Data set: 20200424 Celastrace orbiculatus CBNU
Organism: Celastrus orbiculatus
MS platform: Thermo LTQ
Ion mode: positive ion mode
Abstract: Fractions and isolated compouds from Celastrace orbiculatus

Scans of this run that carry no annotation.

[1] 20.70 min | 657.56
strong (>30%): 639.62
medium (5-30%): 385.51 425.39 429.55 443.40 449.51 513.49 515.38 603.69 621.68

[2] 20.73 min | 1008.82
strong (>30%): 449.43 621.59 639.59 657.53 727.66 923.81 941.67
medium (5-30%): 515.33 603.61 959.82

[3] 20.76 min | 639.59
strong (>30%): 469.45 577.59 603.63 621.62
medium (5-30%): 199.03 411.57 413.37 495.52 531.60 595.71

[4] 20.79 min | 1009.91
strong (>30%): 449.35 450.42 622.61 639.56 640.59 657.58 658.67 728.71 924.86 942.65

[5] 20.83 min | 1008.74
strong (>30%): 449.34 621.63 639.59 657.56 727.64 923.78 941.85
medium (5-30%): 515.47 531.43 959.74

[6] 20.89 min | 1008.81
strong (>30%): 449.29 621.59 639.62 657.51 727.66 923.76 941.71
medium (5-30%): 331.43 515.50 959.86

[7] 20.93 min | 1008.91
strong (>30%): 449.39 621.63 639.54 657.59 727.63 923.78 941.70
medium (5-30%): 443.39 515.48 959.86

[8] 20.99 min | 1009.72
strong (>30%): 449.37 622.58 639.54 640.51 657.57 658.66 728.68 924.84 942.15 942.79

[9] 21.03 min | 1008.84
strong (>30%): 449.35 621.60 639.61 657.62 727.59 923.86 941.65
medium (5-30%): 443.57 497.41 959.74

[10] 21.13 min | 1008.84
strong (>30%): 449.45 621.59 639.61 657.60 727.60 923.75 941.69
medium (5-30%): 443.51 515.44 959.77

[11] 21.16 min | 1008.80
strong (>30%): 449.43 639.59 657.66 727.74 923.80 941.68
medium (5-30%): 443.40 603.53 621.61 959.75

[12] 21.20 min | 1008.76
strong (>30%): 449.42 621.57 639.55 657.53 727.66 923.82 941.75
medium (5-30%): 443.47 595.61 959.78

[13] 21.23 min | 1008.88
strong (>30%): 449.38 621.64 639.59 657.56 727.71 923.74 941.71
medium (5-30%): 387.44 603.50 959.69

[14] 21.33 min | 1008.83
strong (>30%): 449.41 621.70 639.63 657.62 727.57 923.72 941.70
medium (5-30%): 429.44 431.30 959.84

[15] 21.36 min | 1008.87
strong (>30%): 449.36 621.58 639.61 657.64 727.50 923.77 941.70
medium (5-30%): 469.46 513.58 959.69

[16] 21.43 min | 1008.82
strong (>30%): 449.40 621.64 639.60 657.58 727.72 923.84 941.83
medium (5-30%): 389.39 603.67 941.12

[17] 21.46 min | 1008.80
strong (>30%): 449.44 621.58 639.58 657.61 727.70 923.81 941.73
medium (5-30%): 515.42 745.76 959.84

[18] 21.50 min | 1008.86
strong (>30%): 449.39 621.62 639.64 657.53 727.65 923.78 941.77
medium (5-30%): 515.47 603.57 959.82

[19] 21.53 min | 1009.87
strong (>30%): 450.38 639.79 640.68 658.56 924.81 942.72
medium (5-30%): 449.35 622.65 657.61 728.70

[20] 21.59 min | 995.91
strong (>30%): 711.59 951.87
medium (5-30%): 585.59 629.54 667.59 712.74 729.76 945.97 952.98 963.83

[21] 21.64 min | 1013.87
strong (>30%): 995.90 996.91
medium (5-30%): 964.01 969.90

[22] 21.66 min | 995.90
strong (>30%): 711.60 951.98
medium (5-30%): 585.58 603.53 629.55 667.65 712.69 729.69 953.02 963.87

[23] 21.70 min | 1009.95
strong (>30%): 449.48 639.64 640.61 657.59 658.59 728.55 924.74 942.75
medium (5-30%): 450.42 622.68

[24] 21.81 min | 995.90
strong (>30%): 629.63 711.63 951.87
medium (5-30%): 585.57 603.53 667.73 712.71 729.64 952.89 963.86

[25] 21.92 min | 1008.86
strong (>30%): 449.45 621.56 639.45 657.56 727.61 923.80 941.76
medium (5-30%): 389.27 443.52 515.65

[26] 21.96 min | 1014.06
strong (>30%): 995.89 997.00
medium (5-30%): 729.66 969.87 970.90

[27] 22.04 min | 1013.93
strong (>30%): 995.89 996.95
medium (5-30%): 969.89 971.02

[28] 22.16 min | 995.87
strong (>30%): 711.64 951.92
medium (5-30%): 585.63 629.57 667.71 712.77 729.64 730.67 953.03 964.00

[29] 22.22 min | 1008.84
strong (>30%): 449.41 621.61 639.65 657.61 727.68 923.79 941.74
medium (5-30%): 497.64 603.59 959.78

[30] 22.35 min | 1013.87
strong (>30%): 995.89 996.93
medium (5-30%): 963.80 969.99 970.93
weak (<5%): 729.53

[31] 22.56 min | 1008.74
strong (>30%): 449.42 621.61 639.59 657.49 727.73 923.67 941.72
medium (5-30%): 515.47 531.56 595.70

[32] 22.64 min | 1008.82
strong (>30%): 449.34 621.78 639.52 657.63 727.66 923.74 941.77
medium (5-30%): 429.35 497.49 603.67

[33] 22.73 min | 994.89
strong (>30%): 621.51 639.69 657.54 909.78 927.58
medium (5-30%): 449.50 603.65 711.84 713.57 928.23

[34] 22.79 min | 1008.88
strong (>30%): 449.32 639.53 657.58 727.74 923.84 941.78
medium (5-30%): 431.36 515.41 621.50 959.96

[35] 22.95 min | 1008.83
strong (>30%): 449.36 621.56 639.58 657.57 727.71 923.72 941.73
medium (5-30%): 671.65 905.87 959.78

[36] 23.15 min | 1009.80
strong (>30%): 449.36 639.50 640.53 657.68 658.57 728.75 924.72 942.75
medium (5-30%): 450.30 622.66

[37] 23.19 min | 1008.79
strong (>30%): 449.52 621.60 639.55 657.60 923.65 941.76
medium (5-30%): 425.48 451.47 515.50 727.52

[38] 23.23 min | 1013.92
strong (>30%): 995.92 997.02
medium (5-30%): 729.66 969.84 970.94

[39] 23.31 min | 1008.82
strong (>30%): 449.30 621.53 639.59 657.57 923.77 941.79
medium (5-30%): 469.45 515.52 727.74 959.75

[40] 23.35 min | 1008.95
strong (>30%): 449.53 621.47 639.62 657.63 727.59 923.84 941.83
medium (5-30%): 429.45 941.20 960.00

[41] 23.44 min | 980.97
strong (>30%): 449.34 621.56 639.54 657.58 699.64 895.81 913.84
medium (5-30%): 497.37 513.58 515.27

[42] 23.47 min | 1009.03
strong (>30%): 449.35 621.60 639.59 657.55 727.72 923.67 941.80
medium (5-30%): 431.45 443.41 959.83

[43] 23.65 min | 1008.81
strong (>30%): 449.35 621.53 639.52 657.58 727.59 923.78 941.69
medium (5-30%): 515.37 531.30 959.97

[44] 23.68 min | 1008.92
strong (>30%): 449.34 621.60 639.52 657.54 727.60 923.77 941.83
medium (5-30%): 531.46 671.61 959.78

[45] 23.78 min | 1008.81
strong (>30%): 449.44 621.56 639.61 657.54 727.70 923.73 941.79
medium (5-30%): 515.41 603.68 671.58

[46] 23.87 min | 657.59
strong (>30%): 639.64
medium (5-30%): 425.60 449.36 513.41 565.75 577.84 603.37 613.65 621.55
weak (<5%): 256.98

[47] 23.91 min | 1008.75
strong (>30%): 449.38 621.65 639.49 657.64 727.62 923.75 941.76
medium (5-30%): 515.37 531.34 959.83

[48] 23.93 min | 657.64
strong (>30%): 639.58
medium (5-30%): 207.14 251.31 429.49 443.61 449.45 451.38 565.61 621.64
weak (<5%): 561.51

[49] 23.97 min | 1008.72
strong (>30%): 449.36 621.50 639.68 657.50 727.76 923.72 941.71
medium (5-30%): 603.58 913.60 959.79

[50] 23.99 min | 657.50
strong (>30%): 639.63
medium (5-30%): 301.22 429.48 443.43 449.35 469.42 513.52 595.59 613.66 621.53

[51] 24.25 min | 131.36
strong (>30%): 110.88 118.97
medium (5-30%): 109.95

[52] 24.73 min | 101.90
strong (>30%): 81.36 90.32
medium (5-30%): 99.14
